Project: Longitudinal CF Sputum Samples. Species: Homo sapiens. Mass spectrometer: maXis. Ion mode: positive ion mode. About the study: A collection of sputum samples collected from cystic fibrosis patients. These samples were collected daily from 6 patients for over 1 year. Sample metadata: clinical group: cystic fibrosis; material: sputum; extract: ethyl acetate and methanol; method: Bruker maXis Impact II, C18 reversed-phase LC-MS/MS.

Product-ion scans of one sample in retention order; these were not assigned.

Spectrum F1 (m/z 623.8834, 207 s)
(102.0585 9)
(121.0774 6)
(129.1059 9)
(132.1037 8)
(156.0788 14)
(157.1366 6)
(186.1232 7)
(187.1129 7)
(200.1097 7)
(201.1223 17)
(215.1392 12)
(216.1405 7)
(227.1016 8)
(233.1080 6)
(263.1416 12)
(274.1933 7)
(279.1421 6)
(326.1665 7)
(330.1857 8)
(345.1795 9)
(345.2216 6)
(358.2023 7)
(385.2120 7)
(415.2025 7)
(458.2276 7)
(461.1648 6)
(487.2593 8)
(496.4149 7)
(534.8075 6)
(604.3111 7)
(614.3101 8)
(621.2916 10)
(622.0303 100)
(622.2818 6)
(622.3269 10)
(623.8840 69)

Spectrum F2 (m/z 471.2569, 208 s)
(86.0995 7)
(91.0588 7)
(104.0585 10)
(120.0829 9)
(124.0889 13)
(129.1050 10)
(136.0775 100)
(137.0829 9)
(143.1196 7)
(147.0455 13)
(159.0928 28)
(169.0980 7)
(170.0601 12)
(183.1509 17)
(201.1251 20)
(209.1042 11)
(215.1372 12)
(228.1365 6)
(229.1172 10)
(229.1548 14)
(232.1369 10)
(233.1291 11)
(240.1334 7)
(246.1376 9)
(263.1150 7)
(281.1246 21)
(317.1891 18)
(317.6894 9)
(338.1479 8)
(389.7255 35)
(423.2358 8)
(439.2640 24)
(451.2290 18)
(460.1961 9)
(463.2615 9)
(471.2580 17)

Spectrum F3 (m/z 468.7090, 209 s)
(118.0899 8)
(124.0883 13)
(129.1052 26)
(132.0797 8)
(136.0774 100)
(137.0808 8)
(147.0453 9)
(159.0929 20)
(170.0620 24)
(183.1499 11)
(190.0683 11)
(209.1028 9)
(231.1680 8)
(233.1271 16)
(240.1326 17)
(246.1358 18)
(253.0953 8)
(260.1941 11)
(281.1248 11)
(285.0862 8)
(317.1872 24)
(331.1798 14)
(340.1879 9)
(389.2400 10)
(389.7245 51)
(390.2274 22)
(390.7262 9)
(394.2054 7)
(398.7183 10)
(399.2205 9)
(439.2604 27)
(440.2737 9)
(451.2250 17)
(460.1952 11)
(460.6998 8)
(463.2709 9)

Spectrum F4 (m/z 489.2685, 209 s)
(101.0753 15)
(110.0743 24)
(120.0826 35)
(129.1060 26)
(132.1064 18)
(143.1201 14)
(159.0928 9)
(171.1157 18)
(185.0901 13)
(187.0700 8)
(197.1273 22)
(201.1232 100)
(202.1279 10)
(205.0989 11)
(215.1381 46)
(216.1379 8)
(229.1173 18)
(229.1554 9)
(230.1307 13)
(242.1497 50)
(243.1334 40)
(244.0912 14)
(244.1473 8)
(245.0799 14)
(246.1493 13)
(247.1270 13)
(260.1627 31)
(263.1426 11)
(280.1655 8)
(284.1398 13)
(286.1408 10)
(357.1786 10)
(358.1720 14)
(383.2216 10)
(441.1947 11)
(489.2654 12)

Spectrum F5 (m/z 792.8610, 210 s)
(147.0834 6)
(244.1352 7)
(245.1827 6)
(303.1280 9)
(397.2523 6)
(404.1797 7)
(444.2034 6)
(470.2587 9)
(471.2427 7)
(515.2288 9)
(516.2139 7)
(517.2084 16)
(580.2770 21)
(593.3340 7)
(620.2833 6)
(623.2922 8)
(632.8344 5)
(662.2555 7)
(670.3167 8)
(678.2786 6)
(680.2565 21)
(698.2806 29)
(699.2835 10)
(700.2881 10)
(709.3876 5)
(768.7621 6)
(783.8802 7)
(789.3352 5)
(789.3964 7)
(790.3370 5)
(790.3894 7)
(790.4533 8)
(792.8569 100)

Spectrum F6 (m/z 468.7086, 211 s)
(84.0835 11)
(104.0555 21)
(129.1043 66)
(130.0671 35)
(132.0826 31)
(136.0770 19)
(147.1133 6)
(158.0626 6)
(159.0933 100)
(160.0962 14)
(170.0617 89)
(171.0662 13)
(190.0692 30)
(202.0858 13)
(215.1367 7)
(231.0616 17)
(240.1357 35)
(243.1699 15)
(247.0742 8)
(257.0929 10)
(258.1461 7)
(260.1960 36)
(261.0919 7)
(261.2001 8)
(285.0874 19)
(333.0881 8)
(334.1056 8)
(362.0963 8)
(371.2280 7)
(382.0970 7)
(389.2361 12)
(400.1160 13)
(417.1414 8)
(439.2668 6)
(460.1960 23)
(460.6972 14)

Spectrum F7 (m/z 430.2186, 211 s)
(86.0987 57)
(110.0761 22)
(120.0858 21)
(129.1051 83)
(130.1052 25)
(143.1172 20)
(145.0638 40)
(155.0824 26)
(157.0971 36)
(157.1330 25)
(166.0856 22)
(169.0575 23)
(173.1326 19)
(186.1247 56)
(187.1068 32)
(188.0714 100)
(189.1256 25)
(197.1276 26)
(201.1233 86)
(205.1019 32)
(215.1380 67)
(224.1047 33)
(229.1184 32)
(229.1564 43)
(230.1719 26)
(243.1322 31)
(263.1379 22)
(273.1558 48)
(283.1458 27)
(299.2054 26)
(318.1783 27)
(340.1579 22)
(344.1921 63)
(368.2226 20)
(370.2188 23)
(386.2371 53)

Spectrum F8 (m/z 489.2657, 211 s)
(101.0749 12)
(102.0567 9)
(104.0568 7)
(110.0750 15)
(111.0777 7)
(120.0836 19)
(129.1071 12)
(132.1076 15)
(141.1000 8)
(143.1195 27)
(159.0979 7)
(166.0842 7)
(171.1134 13)
(183.1141 11)
(197.1287 22)
(200.1400 10)
(201.1233 100)
(215.1399 19)
(225.1227 32)
(226.1285 7)
(228.1386 7)
(229.1183 25)
(229.1491 13)
(235.1368 7)
(240.1347 7)
(242.1488 50)
(243.1342 49)
(245.0800 23)
(245.1861 8)
(246.1402 7)
(247.1262 10)
(258.1432 7)
(260.1622 19)
(263.1386 20)
(284.1339 7)
(358.1638 8)

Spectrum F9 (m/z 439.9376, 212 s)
(86.1006 26)
(110.0774 27)
(116.0735 10)
(118.0850 10)
(120.0842 16)
(129.1062 32)
(136.0785 21)
(147.1151 9)
(173.1289 10)
(183.1522 12)
(187.1411 9)
(197.0987 10)
(197.1271 12)
(199.1843 17)
(200.1397 13)
(201.1223 21)
(215.1392 100)
(227.1131 51)
(229.1507 17)
(231.1263 34)
(242.1994 12)
(261.1182 10)
(270.1924 18)
(275.0182 11)
(296.1522 12)
(311.1706 10)
(326.2106 12)
(336.1445 10)
(355.2741 20)
(382.2849 13)
(383.2771 58)
(384.2715 13)
(388.8318 10)
(399.2138 9)
(418.6523 11)
(433.2260 16)

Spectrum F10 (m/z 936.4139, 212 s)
(110.0760 6)
(144.0789 7)
(247.0716 8)
(300.2081 6)
(302.1038 7)
(318.1899 7)
(374.2549 6)
(441.2681 6)
(473.7301 7)
(483.2900 7)
(484.2928 7)
(560.8062 8)
(635.2969 7)
(636.2880 6)
(636.3323 7)
(636.9816 6)
(637.3062 6)
(643.4098 6)
(677.2373 9)
(704.3404 8)
(706.7778 6)
(721.4040 6)
(766.4150 6)
(788.3525 7)
(791.0613 7)
(794.3221 7)
(811.4109 7)
(830.8130 6)
(834.8845 9)
(850.4815 9)
(880.4324 6)
(933.0225 7)
(933.4838 13)
(934.3596 6)
(934.4838 7)
(936.4122 100)

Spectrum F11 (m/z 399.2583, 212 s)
(86.0999 33)
(115.0910 19)
(116.0707 15)
(120.0823 100)
(121.0864 27)
(127.0908 45)
(129.1026 22)
(130.0693 30)
(136.0767 20)
(141.1019 23)
(143.1209 41)
(155.0823 65)
(157.0943 19)
(159.0947 26)
(169.1313 28)
(175.1134 28)
(186.0958 17)
(199.1794 19)
(201.1267 17)
(213.1244 53)
(229.1563 49)
(231.1129 46)
(236.1135 19)
(237.1313 17)
(255.1636 16)
(272.1700 17)
(288.1899 16)
(294.1716 15)
(302.1485 20)
(307.1458 21)
(310.1225 17)
(312.1796 15)
(312.6915 18)
(313.1902 29)
(386.2431 22)
(393.2305 17)

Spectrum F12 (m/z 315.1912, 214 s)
(98.0637 9)
(103.0575 13)
(110.0751 7)
(112.0877 26)
(113.0735 15)
(115.0925 14)
(116.0750 41)
(120.0835 86)
(121.0892 10)
(129.1042 9)
(130.0650 8)
(140.0868 12)
(143.0858 13)
(144.0823 9)
(146.0636 9)
(151.1284 8)
(157.1082 17)
(159.0935 22)
(167.1217 11)
(168.0745 8)
(185.1031 78)
(188.0724 30)
(194.1276 16)
(195.1159 37)
(217.1327 15)
(236.1443 7)
(237.1362 75)
(238.1348 8)
(254.1612 100)
(255.1528 17)
(259.1536 67)
(260.1547 14)
(263.1372 19)
(272.1724 9)
(276.1837 7)
(304.1778 9)

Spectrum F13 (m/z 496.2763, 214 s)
(101.0762 29)
(120.0826 59)
(129.1036 44)
(132.1047 25)
(136.0777 31)
(143.1175 31)
(146.1187 24)
(147.0768 40)
(155.0859 28)
(157.1005 76)
(159.0938 30)
(166.0899 37)
(172.1186 30)
(173.0561 100)
(173.1330 37)
(174.1343 45)
(183.0820 27)
(187.1444 45)
(189.0820 26)
(201.1198 45)
(203.1203 27)
(215.1385 46)
(217.0822 54)
(229.1181 57)
(229.1527 29)
(233.1511 78)
(245.0736 28)
(266.1677 26)
(272.1208 26)
(279.1727 41)
(302.0950 63)
(352.1907 26)
(373.1331 37)
(404.2278 26)
(443.2459 29)
(451.2673 27)

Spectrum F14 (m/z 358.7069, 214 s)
(86.1005 10)
(103.0558 10)
(112.0864 20)
(120.0837 58)
(121.1027 9)
(132.1034 12)
(136.0793 15)
(141.1074 13)
(143.0836 13)
(155.0801 10)
(167.0980 9)
(173.1284 100)
(174.1325 14)
(185.0996 13)
(187.1051 10)
(192.1110 12)
(195.0862 9)
(195.1145 28)
(201.1274 42)
(212.1389 10)
(226.1198 11)
(235.0667 9)
(237.1330 76)
(238.1373 10)
(239.1728 9)
(240.0503 9)
(245.0916 10)
(245.1868 8)
(254.1604 67)
(263.1401 25)
(264.1340 10)
(276.1799 16)
(289.1902 9)
(313.1963 8)
(333.2972 9)
(347.6527 9)

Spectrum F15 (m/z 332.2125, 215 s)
(86.0979 13)
(105.0344 8)
(109.0790 8)
(110.0750 35)
(120.0842 15)
(130.0692 10)
(136.0856 12)
(149.0618 40)
(157.1048 7)
(159.1148 8)
(166.0601 12)
(167.0663 9)
(182.1113 8)
(183.1502 18)
(187.0724 9)
(200.1191 7)
(207.1274 24)
(208.0672 11)
(209.1031 20)
(209.1436 8)
(211.1424 8)
(217.1513 7)
(225.1091 8)
(227.1205 8)
(235.1179 100)
(237.1554 11)
(242.1967 14)
(246.0882 9)
(276.1893 9)
(282.1557 8)
(283.1839 7)
(296.1622 7)
(304.1775 10)
(306.1569 15)
(322.1883 8)
(330.1844 15)

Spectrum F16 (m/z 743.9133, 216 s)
(197.1305 3)
(203.1053 4)
(213.1130 2)
(229.1197 4)
(231.1089 3)
(278.1428 3)
(398.1793 3)
(416.2377 4)
(428.2399 3)
(431.2471 3)
(446.2623 3)
(472.2482 4)
(478.2186 3)
(499.2818 4)
(500.2820 4)
(515.2460 2)
(519.2613 3)
(557.2484 2)
(588.3025 3)
(594.2841 3)
(608.8545 3)
(615.2830 3)
(616.2944 4)
(638.3242 2)
(647.8179 3)
(679.3615 3)
(699.2436 2)
(737.3149 2)
(740.3661 4)
(740.4182 4)
(741.0607 2)
(741.3196 4)
(741.4161 7)
(742.3885 3)
(743.9091 100)

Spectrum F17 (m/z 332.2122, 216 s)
(74.1004 5)
(84.0868 7)
(86.1016 11)
(87.1031 7)
(107.0511 9)
(110.0746 48)
(120.0910 6)
(129.1074 5)
(130.1057 5)
(132.1024 6)
(154.1613 6)
(159.0923 6)
(166.0621 16)
(170.0580 6)
(178.1361 5)
(181.1101 18)
(193.1391 8)
(194.1272 9)
(207.1267 23)
(209.1028 24)
(210.1072 13)
(211.1479 8)
(225.1739 5)
(235.1176 100)
(236.1238 11)
(252.1445 6)
(257.7245 6)
(282.1771 5)
(294.1950 6)
(295.1925 6)
(304.1775 12)
(305.2126 7)
(306.1542 32)
(311.2105 9)
(324.1620 5)
(330.1902 26)

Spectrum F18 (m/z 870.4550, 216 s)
(213.0863 4)
(243.1336 5)
(270.1134 5)
(285.1536 4)
(287.1315 7)
(377.1471 4)
(380.1526 4)
(398.1682 30)
(399.1604 8)
(497.2404 18)
(498.2351 6)
(511.2549 5)
(512.2201 4)
(529.2610 6)
(610.3197 7)
(611.3007 5)
(612.3076 5)
(622.2869 7)
(623.2815 6)
(627.2736 4)
(628.3282 100)
(629.3262 20)
(630.3369 4)
(640.2869 23)
(641.3045 6)
(642.2958 5)
(711.3670 4)
(712.3664 4)
(721.3438 14)
(722.3503 6)
(739.3611 27)
(740.3673 7)
(741.3853 5)
(852.4400 4)
(853.4358 4)
(870.4526 77)

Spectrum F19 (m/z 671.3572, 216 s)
(86.0992 7)
(120.0809 5)
(129.1063 13)
(143.0538 8)
(182.0841 9)
(187.1083 7)
(187.1427 18)
(199.1100 18)
(201.1217 15)
(211.1513 7)
(215.1379 17)
(217.0900 6)
(217.1504 9)
(227.1025 100)
(228.1045 17)
(229.1151 12)
(229.1482 13)
(233.0956 6)
(244.1388 6)
(245.0801 5)
(258.1148 6)
(261.0883 8)
(298.1757 18)
(326.1699 43)
(327.1671 8)
(331.1737 7)
(342.1495 8)
(344.1763 6)
(362.1894 6)
(425.2315 9)
(443.2507 79)
(444.2527 16)
(455.2109 8)
(526.2818 7)
(545.2309 6)
(656.3400 5)

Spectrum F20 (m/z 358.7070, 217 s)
(86.1007 16)
(98.0629 3)
(110.0741 4)
(112.1147 3)
(113.0733 7)
(116.0726 16)
(120.0811 12)
(128.1084 9)
(143.0821 5)
(157.1104 4)
(159.0982 3)
(168.0822 3)
(173.1296 100)
(174.1309 9)
(177.1150 3)
(185.1045 33)
(194.1294 9)
(195.1123 12)
(195.1346 5)
(201.1205 3)
(209.1424 3)
(212.1397 13)
(219.1485 3)
(237.1348 46)
(238.1362 8)
(240.1547 3)
(254.1608 59)
(255.1635 6)
(259.1542 21)
(260.1514 6)
(263.1394 18)
(272.1779 4)
(287.1465 4)
(305.1707 4)
(332.1686 3)
(356.2059 8)

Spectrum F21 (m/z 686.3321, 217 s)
(136.0758 15)
(145.0624 28)
(202.0822 23)
(205.0977 21)
(216.0939 19)
(229.1569 55)
(233.0938 14)
(275.1368 36)
(285.1168 34)
(286.1177 16)
(303.1280 49)
(304.1346 13)
(327.1306 21)
(345.1440 17)
(368.1524 21)
(386.1632 33)
(404.1759 14)
(440.2099 26)
(441.2141 19)
(458.2195 24)
(517.2040 28)
(588.2986 13)
(593.2377 14)
(620.3360 13)
(620.8266 24)
(640.9836 15)
(674.6584 24)
(679.8539 94)
(679.9946 44)
(680.2660 15)
(680.3648 77)
(680.6691 25)
(680.8575 32)
(684.3929 14)
(686.3315 100)

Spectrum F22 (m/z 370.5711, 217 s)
(84.0855 12)
(87.1052 11)
(116.1091 11)
(120.0840 23)
(129.1039 30)
(130.1062 15)
(155.0842 15)
(157.1130 27)
(157.1334 16)
(159.0951 11)
(169.0704 11)
(183.1455 15)
(185.1290 23)
(197.1047 12)
(209.1053 11)
(215.1404 18)
(218.1540 21)
(225.1688 21)
(235.1201 100)
(236.1178 22)
(237.1289 16)
(242.1932 24)
(244.1600 11)
(259.1197 12)
(263.1035 13)
(266.1615 12)
(269.2065 12)
(270.1938 49)
(284.1228 73)
(285.1186 12)
(297.1975 13)
(300.1623 14)
(306.1505 12)
(329.1555 15)
(331.2338 24)
(355.2757 46)

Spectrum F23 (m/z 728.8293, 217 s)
(129.1064 6)
(147.0751 8)
(198.0857 6)
(213.1619 6)
(215.1355 9)
(217.0836 6)
(299.1452 5)
(306.1557 6)
(339.2039 6)
(368.1577 8)
(386.1564 7)
(415.2492 5)
(441.2035 5)
(459.2366 8)
(492.2170 22)
(499.2007 7)
(515.2548 6)
(517.2087 16)
(535.2159 11)
(605.2970 6)
(632.2675 5)
(642.3611 6)
(662.3223 8)
(680.2751 11)
(681.2822 6)
(688.7252 6)
(698.2812 21)
(699.2906 9)
(711.3191 5)
(719.8140 10)
(720.3243 12)
(725.3979 7)
(726.3400 40)
(726.8395 33)
(728.8280 100)

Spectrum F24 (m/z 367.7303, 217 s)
(84.0857 9)
(86.1002 21)
(95.0916 8)
(101.0762 12)
(110.0752 14)
(120.0822 21)
(129.1034 27)
(142.1004 7)
(155.0817 9)
(157.1109 8)
(157.1311 40)
(159.0774 11)
(159.1129 11)
(162.1088 9)
(166.0611 9)
(173.1316 15)
(175.0872 8)
(181.1094 12)
(185.1307 11)
(187.1424 10)
(201.1212 10)
(207.1214 20)
(209.1031 21)
(217.1084 8)
(225.1694 15)
(226.1207 8)
(235.1202 100)
(236.1257 15)
(242.1983 20)
(269.2070 11)
(284.1263 11)
(304.1802 17)
(306.1535 22)
(307.1581 10)
(339.0887 7)
(355.2788 20)

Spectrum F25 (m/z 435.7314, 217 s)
(86.0988 45)
(102.0594 23)
(120.0832 27)
(129.1059 43)
(132.1033 23)
(136.0763 17)
(143.1184 16)
(157.0666 18)
(159.0892 18)
(166.0853 29)
(171.1185 15)
(183.1478 15)
(187.1437 23)
(190.0836 14)
(197.1280 43)
(201.1225 19)
(203.0642 16)
(212.0998 14)
(213.0878 39)
(215.1380 37)
(229.1179 15)
(230.1158 15)
(231.1720 20)
(235.1038 21)
(242.1086 17)
(253.1006 17)
(261.2007 16)
(269.1211 15)
(270.1061 19)
(274.1232 15)
(287.1364 54)
(288.1372 32)
(347.0876 16)
(370.1733 17)
(398.1635 100)
(400.1782 24)

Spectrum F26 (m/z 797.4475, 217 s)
(129.1032 16)
(130.0499 20)
(132.1171 9)
(136.0795 14)
(147.0793 8)
(155.0790 10)
(187.1463 13)
(214.1174 42)
(241.0803 9)
(288.0904 8)
(325.1874 22)
(327.2007 9)
(342.1268 15)
(360.1994 9)
(373.1598 10)
(426.2388 9)
(454.2299 10)
(455.1704 10)
(455.2383 9)
(471.2533 100)
(472.2595 18)
(473.2701 10)
(490.2351 9)
(501.2727 9)
(517.2090 19)
(569.2783 9)
(595.2914 13)
(624.2458 8)
(651.3922 14)
(672.2802 9)
(699.2726 17)
(701.2874 8)
(759.0995 9)
(759.3173 8)
(781.4263 9)
(797.4398 68)

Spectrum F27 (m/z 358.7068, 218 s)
(86.0999 21)
(87.0557 5)
(112.0895 5)
(113.0734 13)
(115.0947 8)
(116.0723 15)
(120.0837 16)
(128.1075 8)
(129.1013 3)
(139.0947 3)
(140.0839 7)
(155.0868 3)
(157.1088 6)
(167.1244 4)
(173.1295 100)
(174.1352 10)
(185.1039 34)
(186.1082 3)
(194.1299 11)
(195.1152 11)
(201.1203 3)
(212.1401 13)
(217.1320 6)
(237.1346 44)
(244.1427 3)
(253.0979 3)
(254.1597 55)
(255.1592 8)
(259.1557 16)
(263.1387 8)
(264.1362 3)
(272.1670 4)
(322.1913 4)
(323.1902 4)
(342.1871 3)
(356.2052 5)

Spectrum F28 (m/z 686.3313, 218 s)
(120.0715 24)
(202.0818 40)
(229.1555 67)
(244.0889 26)
(275.1366 63)
(285.1198 52)
(295.1115 26)
(303.1330 69)
(304.1293 23)
(345.1445 37)
(368.1577 35)
(386.1661 62)
(387.1725 27)
(396.1748 25)
(404.1729 23)
(430.1596 26)
(440.2139 40)
(441.2122 24)
(458.2241 84)
(459.2241 31)
(517.2079 30)
(536.2163 29)
(620.3240 36)
(644.9677 23)
(673.9917 40)
(674.3274 28)
(674.6594 28)
(679.8541 57)
(679.9951 75)
(680.3254 90)
(680.6640 32)
(680.8615 81)
(680.9991 37)
(683.2993 25)
(683.3458 34)
(686.3323 100)

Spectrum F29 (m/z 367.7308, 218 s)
(86.1005 5)
(87.1061 3)
(110.0728 26)
(120.0815 7)
(123.0799 3)
(129.1082 7)
(132.1007 6)
(136.0821 5)
(140.1369 3)
(144.0993 6)
(154.1085 3)
(157.1101 4)
(157.1357 31)
(158.1243 4)
(162.1010 8)
(164.0838 4)
(166.0602 15)
(173.1292 6)
(184.1114 6)
(185.0553 3)
(185.1257 7)
(201.1228 4)
(207.1243 18)
(209.1025 24)
(210.1034 7)
(228.1389 5)
(235.1193 100)
(237.1172 4)
(240.1271 3)
(294.1867 3)
(304.1678 6)
(306.1555 22)
(322.1980 5)
(332.7133 3)
(340.1957 4)
(350.1853 4)

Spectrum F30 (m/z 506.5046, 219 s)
(86.1016 34)
(110.0732 27)
(118.0911 15)
(120.0825 100)
(129.1047 74)
(130.0529 17)
(132.1018 33)
(136.0792 33)
(166.0880 22)
(174.0555 18)
(185.0567 22)
(187.1154 16)
(200.1402 15)
(201.1227 39)
(202.0847 16)
(213.1607 24)
(215.1353 48)
(228.1364 31)
(229.1145 32)
(229.1525 48)
(230.0786 54)
(233.1642 30)
(235.1045 17)
(243.1366 36)
(244.1261 17)
(261.1642 23)
(263.1381 20)
(277.1135 16)
(279.1683 29)
(302.1180 24)
(327.1631 17)
(343.1662 23)
(344.1414 20)
(348.1876 15)
(389.2197 17)
(499.2993 16)
